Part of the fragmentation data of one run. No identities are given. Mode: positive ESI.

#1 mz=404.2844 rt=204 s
Ion m/z  rel. int. [%]
147.117  8.0
159.021  6.5
167.106  11.2
172.102  7.8
173.106  59.2
174.113  38.3
179.113  9.8
185.143  9.8
186.116  7.6
205.127  8.2
249.139  7.3
251.174  8.1
272.207  100.0
273.210  33.4

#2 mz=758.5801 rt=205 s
Ion m/z  rel. int. [%]
199.152  28.0
217.183  34.0
227.154  55.9
228.161  9.2
229.172  33.5
245.183  27.8
247.185  11.4
268.230  11.2
326.248  8.1
344.261  100.0
345.265  19.8
491.368  9.6
588.438  26.0
589.440  10.7

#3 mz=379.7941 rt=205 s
Ion m/z  rel. int. [%]
125.124  53.3
171.141  100.0
172.140  33.4
183.152  26.1
193.121  29.1
211.144  65.0
217.190  40.2
225.157  30.7
229.183  25.3
248.196  36.4
323.222  29.9
363.260  26.6
365.273  31.0
377.292  29.9

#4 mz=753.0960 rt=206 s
Ion m/z  rel. int. [%]
171.149  27.6
215.189  75.3
335.257  36.2
344.259  100.0
351.304  31.8
379.259  30.6
381.281  32.9
409.318  39.4
425.353  38.8
437.363  32.9
453.359  56.5
471.348  31.2
482.393  30.3
653.518  58.3

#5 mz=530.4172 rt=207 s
Ion m/z  rel. int. [%]
105.104  6.5
120.110  10.7
127.117  46.8
128.124  9.9
155.122  37.7
181.099  8.1
183.193  9.9
223.195  6.0
229.212  100.0
230.215  21.4
269.201  5.8
284.212  6.5
302.225  10.1
376.311  6.9

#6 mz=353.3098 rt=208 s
Ion m/z  rel. int. [%]
107.109  17.1
131.032  13.5
137.088  14.8
145.099  13.5
163.107  19.7
181.089  15.6
191.145  13.5
209.163  14.8
235.131  20.7
305.223  14.5
307.214  22.5
333.231  16.3
335.286  59.5
351.249  100.0

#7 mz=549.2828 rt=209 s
Ion m/z  rel. int. [%]
136.101  33.5
137.089  30.4
155.118  33.8
189.114  29.8
220.077  47.2
221.165  31.4
268.215  36.5
291.205  30.4
307.211  100.0
321.231  34.1
323.251  32.1
351.251  28.8
365.155  27.4
365.209  36.5

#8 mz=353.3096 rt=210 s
Ion m/z  rel. int. [%]
117.097  22.7
131.072  26.5
159.144  15.7
162.106  23.3
185.170  15.7
223.175  40.7
225.143  15.7
293.178  16.6
293.225  26.2
303.918  16.9
333.229  56.4
335.283  42.2
351.241  59.9
351.284  100.0

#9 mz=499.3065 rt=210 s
Ion m/z  rel. int. [%]
139.066  39.6
145.132  43.6
151.068  100.0
153.084  65.0
181.083  80.7
183.112  38.6
185.116  39.6
189.122  36.0
209.123  33.0
225.146  39.6
237.111  31.5
238.128  35.0
323.206  37.1
327.233  33.5

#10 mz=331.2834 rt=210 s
Ion m/z  rel. int. [%]
99.064  61.5
114.044  63.7
129.102  62.7
145.093  100.0
153.087  96.7
159.112  63.7
161.185  68.1
181.129  92.3
191.079  65.9
211.116  87.9
217.205  63.7
219.135  62.7
247.130  61.5
329.251  72.5

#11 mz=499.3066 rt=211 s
Ion m/z  rel. int. [%]
111.000  31.6
111.100  29.3
123.068  88.4
137.092  50.3
151.069  100.0
153.076  35.4
154.098  36.7
161.023  31.2
177.090  31.6
185.120  37.7
333.830  32.1
435.335  36.7
497.282  67.5
497.372  58.6

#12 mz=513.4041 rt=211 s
Ion m/z  rel. int. [%]
126.080  27.1
171.184  30.4
181.086  61.7
182.094  24.3
199.186  15.6
217.178  22.1
227.150  13.9
245.164  100.0
246.172  20.6
267.212  17.1
342.249  28.5
358.286  18.4
455.356  35.6
511.392  23.5

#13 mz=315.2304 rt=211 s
Ion m/z  rel. int. [%]
103.076  18.8
105.091  35.3
107.071  100.0
108.077  11.1
133.090  22.6
141.095  14.8
165.104  16.7
166.113  19.3
190.116  22.7
194.112  11.6
211.118  25.0
219.123  22.7
237.140  22.0
238.145  13.0

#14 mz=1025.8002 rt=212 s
Ion m/z  rel. int. [%]
217.179  15.5
245.172  27.8
342.254  17.8
355.235  16.3
455.358  17.2
497.281  50.6
499.296  100.0
500.298  39.5
549.271  63.2
550.277  22.1
583.445  46.1
584.439  20.2
827.604  51.8
828.598  39.6

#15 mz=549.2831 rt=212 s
Ion m/z  rel. int. [%]
136.106  100.0
137.089  53.8
149.087  48.9
155.111  80.7
213.129  51.6
230.155  88.2
231.175  53.2
252.187  45.2
309.236  47.9
349.235  46.3
365.209  56.4
365.270  87.6
367.278  56.4
503.375  44.6

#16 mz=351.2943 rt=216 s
Ion m/z  rel. int. [%]
90.040  36.2
91.070  39.1
115.153  41.3
133.129  37.0
149.127  38.4
168.149  37.7
235.130  44.9
251.171  78.3
263.208  58.7
276.270  37.7
293.227  55.8
333.266  100.0
334.265  55.1
349.261  58.7

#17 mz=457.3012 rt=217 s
Ion m/z  rel. int. [%]
123.066  20.3
133.089  21.4
151.066  30.7
152.069  17.3
161.083  21.7
175.069  24.1
189.091  72.1
190.094  19.4
233.122  22.0
245.163  100.0
246.167  32.3
249.188  33.2
262.195  24.0
455.367  18.4

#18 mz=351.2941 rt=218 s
Ion m/z  rel. int. [%]
105.087  47.1
153.145  50.4
159.083  43.0
191.144  43.0
207.096  48.8
211.118  67.8
215.142  47.1
222.105  50.4
235.138  96.7
251.181  49.6
293.193  71.9
309.096  43.8
333.267  100.0
349.262  81.0

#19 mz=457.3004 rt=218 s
Ion m/z  rel. int. [%]
123.068  28.9
151.069  32.3
175.072  32.7
189.089  78.3
233.123  55.5
233.158  49.8
237.167  45.2
245.162  100.0
245.195  30.0
246.174  31.9
249.193  37.6
262.190  33.5
397.248  37.3
454.372  30.0

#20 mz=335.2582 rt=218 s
Ion m/z  rel. int. [%]
109.123  81.6
137.084  80.0
150.164  97.0
153.089  86.2
156.152  100.0
165.098  98.4
167.106  86.2
179.030  97.0
185.096  83.0
195.136  84.6
218.181  81.6
221.127  86.2
235.147  86.2
273.164  83.0

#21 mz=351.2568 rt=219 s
Ion m/z  rel. int. [%]
93.089  56.1
115.071  60.7
153.836  61.7
158.195  54.2
207.186  57.9
235.133  97.2
236.131  72.9
277.149  71.0
293.181  65.4
305.128  52.4
327.775  52.4
333.252  59.8
348.294  57.9
349.250  100.0

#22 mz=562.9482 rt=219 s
Ion m/z  rel. int. [%]
171.178  52.3
199.140  47.1
199.176  31.6
217.171  29.1
227.141  100.0
245.171  42.8
342.238  40.9
344.239  57.8
358.266  32.5
391.280  20.4
405.282  20.2
427.349  20.3
455.340  68.7
472.372  27.5

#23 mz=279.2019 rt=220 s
Ion m/z  rel. int. [%]
103.073  36.1
107.070  75.3
115.077  84.7
116.082  41.5
128.088  49.2
132.081  26.3
141.095  45.2
153.100  49.8
155.095  34.2
165.103  33.0
211.118  100.0
212.120  24.1
225.138  28.8
237.139  55.8

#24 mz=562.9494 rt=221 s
Ion m/z  rel. int. [%]
171.183  62.8
199.148  52.2
199.183  36.7
227.151  34.9
229.164  32.9
292.221  23.1
340.763  28.2
342.250  24.2
343.260  25.3
344.251  85.4
405.295  23.4
427.357  28.9
455.358  100.0
472.381  33.3

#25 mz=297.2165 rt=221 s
Ion m/z  rel. int. [%]
105.053  25.6
107.069  15.8
115.077  13.5
127.081  11.1
128.086  17.8
129.094  12.7
132.083  11.6
165.100  11.8
199.115  13.5
211.118  100.0
212.119  17.4
225.136  29.3
237.136  14.4
241.135  13.8

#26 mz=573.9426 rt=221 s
Ion m/z  rel. int. [%]
171.184  69.6
184.111  63.5
185.114  27.3
279.190  31.5
285.134  25.9
295.203  30.1
305.200  35.1
349.264  38.7
365.207  33.2
376.750  27.6
474.837  100.0
475.341  89.2
570.444  27.3
571.411  39.6

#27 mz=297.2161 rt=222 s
Ion m/z  rel. int. [%]
107.079  26.2
115.084  32.4
128.099  26.2
131.083  23.5
145.103  19.2
152.106  25.7
155.102  21.1
183.136  17.8
197.118  25.4
211.135  100.0
225.148  36.5
237.154  22.7
241.159  20.8
295.231  48.4

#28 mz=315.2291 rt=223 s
Ion m/z  rel. int. [%]
103.083  11.0
105.063  21.7
107.080  15.4
115.090  21.3
116.089  11.1
128.097  20.3
129.103  12.3
153.109  16.6
199.132  23.6
211.134  100.0
212.138  18.7
225.155  24.2
237.158  14.7
279.214  17.8

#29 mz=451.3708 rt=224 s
Ion m/z  rel. int. [%]
121.064  47.0
128.089  44.6
131.119  75.3
151.118  45.2
287.171  56.6
309.242  42.8
335.245  46.4
335.275  66.8
393.291  42.8
433.366  77.7
435.385  100.0
436.390  54.2
449.337  60.2
449.369  71.1

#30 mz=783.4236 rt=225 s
Ion m/z  rel. int. [%]
105.095  41.2
117.094  40.1
159.155  29.6
175.157  35.7
181.094  30.3
181.150  30.6
183.158  32.0
195.145  29.2
225.190  30.6
227.202  31.0
317.245  34.7
351.293  39.8
437.350  33.7
783.429  100.0

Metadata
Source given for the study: LapTop
MS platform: maXis
Study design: 47 runs from 96-well plate positions, measured on a maXis instrument.
Dataset: LapTop v2
Accession: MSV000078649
